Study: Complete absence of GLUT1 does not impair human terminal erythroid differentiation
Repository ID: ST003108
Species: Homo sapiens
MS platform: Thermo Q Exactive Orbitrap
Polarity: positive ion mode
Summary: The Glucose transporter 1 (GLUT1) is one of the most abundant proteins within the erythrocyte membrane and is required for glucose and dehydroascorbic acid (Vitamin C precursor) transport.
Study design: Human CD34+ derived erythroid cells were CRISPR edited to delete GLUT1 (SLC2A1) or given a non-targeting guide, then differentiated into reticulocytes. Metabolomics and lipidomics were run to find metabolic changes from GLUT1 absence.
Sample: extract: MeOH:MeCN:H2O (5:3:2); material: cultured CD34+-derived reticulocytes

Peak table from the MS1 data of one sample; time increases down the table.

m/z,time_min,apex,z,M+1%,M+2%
153.090,3.60,8.4e3,-,-,-
393.298,3.61,1.2e5,1,26,-
107.061,3.61,3.8e4,-,-,-
416.373,3.61,3.5e4,1,24,-
196.156,3.61,9.2e3,-,-,-
388.342,3.61,8.2e3,-,-,-
74.048,3.61,6.2e3,-,-,-
371.316,3.62,7.7e4,1,26,-
473.318,3.62,3.6e4,1,31,-
518.376,3.62,2.1e4,-,-,-
312.326,3.62,9.2e3,-,-,-
522.356,3.62,7.2e3,-,-,-
172.153,3.62,5.6e3,-,-,-
798.537,3.63,3.5e4,1,46,-
850.251,3.63,2.7e4,1,86,67
812.512,3.63,2.3e4,-,-,-
495.300,3.63,1.6e4,-,-,-
214.113,3.63,1.1e4,-,-,-
902.816,3.63,6.5e3,-,-,-
212.053,3.63,6.2e3,-,-,-
773.624,3.63,5.7e3,-,-,-
163.098,3.63,1.7e5,-,-,-
124.051,3.63,6.1e4,-,-,-
138.066,3.63,5.0e4,-,-,-
684.202,3.63,2.5e4,1,59,39
115.051,3.63,2.1e4,-,-,-
154.097,3.63,2.0e4,-,-,-
739.509,3.63,1.7e4,-,-,-
111.056,3.63,1.6e4,-,-,-
139.074,3.63,1.4e4,-,-,-
100.051,3.63,1.1e4,-,-,-
97.064,3.63,1.1e4,-,-,-
140.903,3.63,1.0e4,-,-,-
193.108,3.63,9.0e3,-,-,-
150.090,3.63,8.6e3,-,-,-
101.035,3.63,8.0e3,-,-,-
191.093,3.63,7.8e3,-,-,-
142.061,3.63,7.4e3,-,-,-
196.865,3.63,7.3e3,-,-,-
103.087,3.63,7.2e3,-,-,-
86.037,3.63,7.2e3,-,-,-
821.523,3.63,6.2e3,-,-,-
110.084,3.63,6.1e3,-,-,-
355.282,3.63,5.7e3,-,-,-
775.638,3.63,5.7e3,-,-,-
122.072,3.64,1.4e5,1,8,-
135.079,3.64,3.4e4,-,-,-
134.071,3.64,2.8e4,-,-,-
791.536,3.64,2.6e4,-,-,-
175.098,3.64,2.6e4,-,-,-
159.067,3.64,9.8e3,-,-,-
123.067,3.64,9.4e3,-,-,-
136.087,3.65,8.0e4,-,-,-
152.082,3.65,3.3e4,-,-,-
160.074,3.65,2.6e4,-,-,-
177.113,3.65,2.0e4,-,-,-
173.078,3.65,2.0e4,-,-,-
147.067,3.65,1.3e4,-,-,-
218.104,3.65,1.2e4,-,-,-
174.090,3.65,1.0e4,-,-,-
188.093,3.65,9.5e3,-,-,-
537.395,3.65,7.6e3,-,-,-
399.308,3.65,6.6e3,-,-,-
782.601,3.65,6.2e3,-,-,-
133.064,3.65,5.6e3,-,-,-
774.599,3.65,5.1e3,-,-,-
797.548,3.65,4.7e3,-,-,-
153.113,3.66,7.4e4,-,-,-
151.098,3.66,4.2e4,-,-,-
155.129,3.66,3.6e4,-,-,-
449.362,3.66,1.2e4,-,-,-
139.098,3.66,1.1e4,-,-,-
142.098,3.66,9.2e3,-,-,-
79.042,3.66,8.9e3,-,-,-
190.109,3.66,8.4e3,-,-,-
471.345,3.66,8.1e3,-,-,-
100.040,3.67,1.8e4,-,-,-
641.478,3.67,1.2e4,1,66,-
135.117,3.67,5.1e3,-,-,-
385.346,3.68,1.7e5,1,29,5
426.372,3.68,1.5e4,-,-,-
809.665,3.68,9.8e3,-,-,-
133.101,3.68,8.1e3,-,-,-
810.525,3.68,6.6e3,-,-,-
184.144,3.68,6.0e3,-,-,-
383.331,3.69,1.5e4,-,-,-
785.577,3.69,9.6e3,-,-,-
145.101,3.69,7.8e3,-,-,-
445.120,3.70,6.2e4,1,35,24
504.360,3.70,9.7e3,-,-,-
301.141,3.70,7.3e3,-,-,-
467.102,3.71,1.7e5,1,37,23
462.146,3.71,1.3e5,1,38,25
962.670,3.71,6.3e4,1,57,-
483.075,3.71,2.5e4,-,-,-
315.167,3.71,1.6e4,-,-,-
185.115,3.71,1.2e4,-,-,-
215.089,3.71,7.7e3,-,-,-
121.966,3.72,2.4e5,-,-,-
103.956,3.72,2.3e5,-,-,-
934.639,3.72,2.2e5,1,59,21
101.071,3.72,2.1e5,-,-,-
184.889,3.72,1.9e5,-,-,-
184.058,3.72,1.7e5,-,-,-
131.962,3.72,1.6e5,-,-,-
362.926,3.72,1.5e5,-,-,-
82.946,3.72,1.4e5,-,-,-
330.203,3.72,1.4e5,-,-,-
130.159,3.72,1.3e5,-,-,-
289.177,3.72,1.2e5,-,-,-
171.185,3.72,1.2e5,-,-,-
162.907,3.72,1.0e5,-,-,-
105.954,3.72,1.0e5,-,-,-
352.897,3.72,9.4e4,-,-,-
252.876,3.72,9.1e4,-,-,-
213.110,3.72,8.9e4,-,-,-
107.967,3.72,8.7e4,-,-,-
194.117,3.72,8.3e4,-,-,-
133.960,3.72,7.4e4,-,-,-
294.939,3.72,7.1e4,-,-,-
150.128,3.72,6.5e4,-,-,-
178.123,3.72,6.2e4,-,-,-
115.123,3.72,6.1e4,-,-,-
118.123,3.72,6.1e4,-,-,-
88.113,3.72,5.8e4,-,-,-
248.163,3.72,5.8e4,-,-,-
112.112,3.72,5.6e4,-,-,-
243.941,3.72,5.4e4,-,-,-
206.894,3.72,5.3e4,-,-,-
190.902,3.72,4.7e4,-,-,-
158.154,3.72,4.6e4,-,-,-
122.097,3.72,4.5e4,-,-,-
498.900,3.72,4.5e4,-,-,-
242.847,3.72,4.4e4,-,-,-
116.144,3.72,4.2e4,-,-,-
204.098,3.72,4.0e4,-,-,-
148.935,3.72,3.7e4,-,-,-
258.146,3.72,3.5e4,-,-,-
141.066,3.72,3.2e4,-,-,-
180.102,3.72,3.2e4,-,-,-
135.003,3.72,3.2e4,-,-,-
182.190,3.72,2.9e4,-,-,-
136.112,3.72,2.8e4,-,-,-
410.856,3.72,2.6e4,-,-,-
116.107,3.72,2.6e4,-,-,-
213.087,3.72,2.3e4,-,-,-
141.102,3.72,2.3e4,-,-,-
139.123,3.72,2.2e4,-,-,-
185.889,3.72,2.1e4,-,-,-
141.139,3.72,2.1e4,-,-,-
270.977,3.72,2.1e4,-,-,-
318.167,3.72,1.9e4,-,-,-
182.118,3.72,1.9e4,-,-,-
310.835,3.72,1.9e4,-,-,-
155.154,3.72,1.9e4,-,-,-
125.084,3.72,1.8e4,-,-,-
167.154,3.72,1.8e4,-,-,-
116.082,3.72,1.8e4,-,-,-
254.157,3.72,1.8e4,-,-,-
415.174,3.72,1.7e4,-,-,-
342.868,3.72,1.7e4,-,-,-
114.075,3.72,1.6e4,-,-,-
814.535,3.72,1.6e4,-,-,-
276.119,3.72,1.5e4,-,-,-
794.567,3.72,1.5e4,1,78,-
176.092,3.72,1.3e4,-,-,-
163.907,3.72,1.3e4,-,-,-
204.124,3.72,1.3e4,-,-,-
146.154,3.72,1.2e4,-,-,-
98.919,3.72,1.2e4,-,-,-
132.987,3.72,1.1e4,-,-,-
189.113,3.73,2.1e5,-,-,-
312.193,3.73,2.1e5,-,-,-
353.219,3.73,1.9e5,-,-,-
128.143,3.73,1.7e5,-,-,-
206.140,3.73,1.4e5,-,-,-
242.925,3.73,1.4e5,-,-,-
430.913,3.73,1.3e5,-,-,-
207.124,3.73,7.4e4,-,-,-
288.193,3.73,7.2e4,-,-,-
271.166,3.73,7.0e4,-,-,-
148.087,3.73,7.0e4,-,-,-
420.884,3.73,7.0e4,-,-,-
232.896,3.73,6.9e4,-,-,-
125.071,3.73,6.1e4,-,-,-
702.212,3.73,5.8e4,1,64,56
224.128,3.73,5.3e4,-,-,-
320.863,3.73,5.0e4,-,-,-
106.951,3.73,4.6e4,-,-,-
295.166,3.73,4.0e4,-,-,-
96.922,3.73,3.9e4,-,-,-
174.938,3.73,3.9e4,-,-,-
208.891,3.73,3.5e4,-,-,-
738.505,3.73,3.4e4,-,-,-
488.872,3.73,3.3e4,-,-,-
267.185,3.73,3.2e4,-,-,-
86.097,3.73,3.0e4,-,-,-
226.216,3.73,3.0e4,-,-,-
172.094,3.73,2.9e4,-,-,-
566.888,3.73,2.9e4,-,-,-
354.894,3.73,2.7e4,-,-,-
850.553,3.73,2.7e4,1,45,-
148.097,3.73,2.6e4,-,-,-
194.154,3.73,2.5e4,-,-,-
422.881,3.73,2.4e4,-,-,-
132.003,3.73,2.0e4,-,-,-
170.154,3.73,2.0e4,-,-,-
129.102,3.73,2.0e4,-,-,-
412.852,3.73,1.9e4,-,-,-
556.859,3.73,1.7e4,-,-,-
488.311,3.73,1.5e4,-,-,-
114.092,3.73,1.5e4,-,-,-
820.518,3.73,1.4e4,-,-,-
108.081,3.73,1.3e4,-,-,-
210.112,3.73,1.2e4,-,-,-
150.112,3.73,1.2e4,-,-,-
793.557,3.73,1.1e4,-,-,-
117.139,3.74,1.4e5,-,-,-
115.574,3.74,1.1e5,-,-,-
249.915,3.74,9.7e4,-,-,-
156.042,3.74,8.5e4,-,-,-
277.910,3.74,5.3e4,-,-,-
317.902,3.74,4.2e4,-,-,-
72.082,3.74,3.9e4,-,-,-
828.550,3.74,2.5e4,1,44,-
466.329,3.74,4.3e4,-,-,-
169.046,3.75,1.4e5,-,-,-
304.893,3.75,5.0e4,-,-,-
74.531,3.75,2.3e5,-,-,-
166.988,3.75,2.3e5,-,-,-
173.067,3.75,1.7e5,-,-,-
82.015,3.75,1.1e5,-,-,-
295.881,3.75,1.1e5,-,-,-
257.939,3.75,1.1e5,-,-,-
255.939,3.75,9.2e4,-,-,-
83.038,3.75,8.9e4,-,-,-
354.931,3.75,8.5e4,-,-,-
298.966,3.75,7.8e4,-,-,-
336.908,3.75,7.8e4,-,-,-
786.600,3.75,7.7e4,-,-,-
357.876,3.75,6.8e4,-,-,-
204.991,3.75,6.3e4,-,-,-
169.984,3.76,2.3e5,-,-,-
162.994,3.76,2.3e5,-,-,-
127.968,3.76,2.3e5,-,-,-
248.862,3.76,1.9e5,-,-,-
478.329,3.76,1.7e5,-,-,-
211.010,3.76,1.6e5,-,-,-
202.996,3.76,1.4e5,-,-,-
322.884,3.76,1.2e5,-,-,-
779.791,3.76,1.2e5,-,-,-
130.961,3.76,1.1e5,-,-,-
147.952,3.76,1.1e5,-,-,-
324.883,3.76,1.1e5,-,-,-
190.978,3.76,9.5e4,-,-,-
168.987,3.76,8.3e4,-,-,-
250.863,3.76,7.1e4,-,-,-
97.954,3.76,7.1e4,-,-,-
811.668,3.76,7.0e4,-,-,-
283.856,3.76,6.7e4,-,-,-
313.905,3.76,6.4e4,-,-,-
144.988,3.76,6.4e4,-,-,-
171.984,3.76,6.2e4,-,-,-
228.007,3.77,2.1e5,-,-,-
74.033,3.77,2.0e5,-,-,-
82.023,3.77,1.9e5,-,-,-
239.106,3.77,1.8e5,-,-,-
208.015,3.77,1.7e5,-,-,-
271.916,3.77,1.7e5,-,-,-
714.642,3.77,1.7e5,-,-,-
182.022,3.77,1.7e5,-,-,-
217.979,3.77,1.4e5,-,-,-
178.006,3.77,1.3e5,-,-,-
224.988,3.77,1.2e5,-,-,-
184.073,3.77,1.0e5,-,-,-
166.999,3.77,1.0e5,-,-,-
315.929,3.77,1.0e5,-,-,-
857.468,3.77,9.8e4,-,-,-
74.034,3.77,9.2e4,-,-,-
273.916,3.77,8.7e4,-,-,-
103.051,3.77,8.5e4,-,-,-
806.567,3.77,8.0e4,-,-,-
114.519,3.77,7.8e4,-,-,-
204.020,3.77,7.3e4,-,-,-
198.017,3.77,7.0e4,-,-,-
164.067,3.77,6.7e4,-,-,-
326.879,3.77,6.6e4,-,-,-
331.913,3.77,6.4e4,-,-,-
102.533,3.77,6.2e4,-,-,-
434.297,3.77,5.2e4,-,-,-
93.504,3.77,2.4e5,-,-,-
100.012,3.77,2.3e5,-,-,-
215.984,3.77,2.3e5,-,-,-
133.530,3.77,2.3e5,-,-,-
178.949,3.77,2.2e5,-,-,-
133.033,3.77,1.8e5,-,-,-
118.028,3.77,1.8e5,-,-,-
779.699,3.77,1.7e5,-,-,-
151.980,3.77,1.7e5,-,-,-
84.960,3.77,1.6e5,-,-,-
160.983,3.77,1.6e5,-,-,-
144.957,3.77,1.2e5,-,-,-
101.012,3.77,1.2e5,-,-,-
108.523,3.77,1.1e5,-,-,-
131.022,3.77,1.1e5,-,-,-
271.894,3.77,1.1e5,-,-,-
101.011,3.77,1.0e5,-,-,-
524.371,3.77,1.0e5,-,-,-
382.271,3.77,1.0e5,-,-,-
135.927,3.77,9.8e4,-,-,-
857.368,3.77,9.8e4,-,-,-
187.981,3.77,9.7e4,-,-,-
99.970,3.77,9.4e4,-,-,-
180.006,3.77,9.3e4,-,-,-
274.902,3.77,9.2e4,-,-,-
102.955,3.77,9.0e4,-,-,-
83.537,3.77,8.9e4,-,-,-
114.957,3.77,8.8e4,-,-,-
132.032,3.77,8.7e4,-,-,-
104.031,3.77,8.6e4,-,-,-
92.004,3.77,8.4e4,-,-,-
83.518,3.77,8.3e4,-,-,-
386.748,3.77,8.0e4,-,-,-
379.243,3.77,6.9e4,-,-,-
196.993,3.77,6.4e4,-,-,-
127.975,3.77,5.9e4,-,-,-
270.604,3.77,5.9e4,-,-,-
312.943,3.77,5.6e4,-,-,-
343.924,3.77,5.5e4,-,-,-
150.988,3.78,2.1e5,-,-,-
141.951,3.78,2.0e5,-,-,-
79.997,3.78,1.8e5,-,-,-
298.144,3.78,1.7e5,-,-,-
317.659,3.78,1.5e5,-,-,-
118.968,3.78,1.4e5,-,-,-
108.525,3.78,8.6e4,-,-,-
191.014,3.78,8.4e4,-,-,-
184.002,3.78,7.9e4,-,-,-
171.959,3.78,7.7e4,-,-,-
93.006,3.78,7.2e4,-,-,-
857.770,3.78,7.0e4,-,-,-
408.257,3.78,6.7e4,-,-,-
318.657,3.78,6.6e4,-,-,-
74.938,3.78,6.2e4,-,-,-
213.010,3.78,4.7e4,-,-,-
157.988,3.78,1.5e5,-,-,-
166.954,3.78,1.2e5,-,-,-
119.026,3.78,1.0e5,-,-,-
147.993,3.78,1.0e5,-,-,-
316.659,3.78,8.1e4,-,-,-
138.957,3.78,8.0e4,-,-,-
83.930,3.78,7.0e4,-,-,-
133.993,3.78,7.0e4,-,-,-
84.995,3.79,1.3e5,-,-,-
275.633,3.79,1.2e5,-,-,-
518.321,3.79,1.2e5,-,-,-
203.022,3.79,1.1e5,-,-,-
125.038,3.79,8.9e4,-,-,-
137.923,3.79,8.7e4,-,-,-
221.994,3.79,7.4e4,-,-,-
341.923,3.79,5.7e4,-,-,-
142.950,3.79,5.6e4,-,-,-
83.997,3.79,2.1e5,-,-,-
135.926,3.79,1.5e5,-,-,-
407.755,3.79,1.3e5,-,-,-
675.542,3.79,9.9e4,-,-,-
164.991,3.79,9.6e4,-,-,-
120.969,3.79,9.4e4,-,-,-
276.633,3.79,9.0e4,-,-,-
385.748,3.79,7.8e4,-,-,-
281.856,3.79,7.8e4,-,-,-
378.241,3.79,5.1e4,-,-,-
291.884,3.80,1.7e5,-,-,-
190.967,3.80,1.5e5,-,-,-
183.962,3.80,8.6e4,-,-,-
125.957,3.80,6.0e4,-,-,-
102.509,3.80,1.0e5,-,-,-
152.489,3.80,7.7e4,-,-,-
97.933,3.81,9.7e4,-,-,-
332.910,3.81,7.5e4,-,-,-
162.076,3.81,5.2e4,-,-,-
100.113,3.81,4.9e4,-,-,-
199.029,3.81,5.6e4,-,-,-
100.076,3.82,4.9e4,-,-,-
116.071,3.83,2.0e5,-,-,-
522.355,3.83,1.5e5,-,-,-
92.037,3.83,5.3e4,-,-,-
159.989,3.83,5.2e4,-,-,-
164.988,3.83,4.3e4,-,-,-
203.971,3.83,1.6e5,-,-,-
288.640,3.83,1.6e5,-,-,-
160.949,3.83,9.0e4,-,-,-
315.884,3.83,5.4e4,-,-,-
153.982,3.84,1.2e5,-,-,-
659.824,3.84,8.2e4,-,-,-
659.747,3.84,9.4e4,-,-,-
234.097,3.84,5.6e4,-,-,-
145.930,3.84,5.1e4,-,-,-
121.957,3.84,4.2e4,-,-,-
280.915,3.85,2.1e5,-,-,-
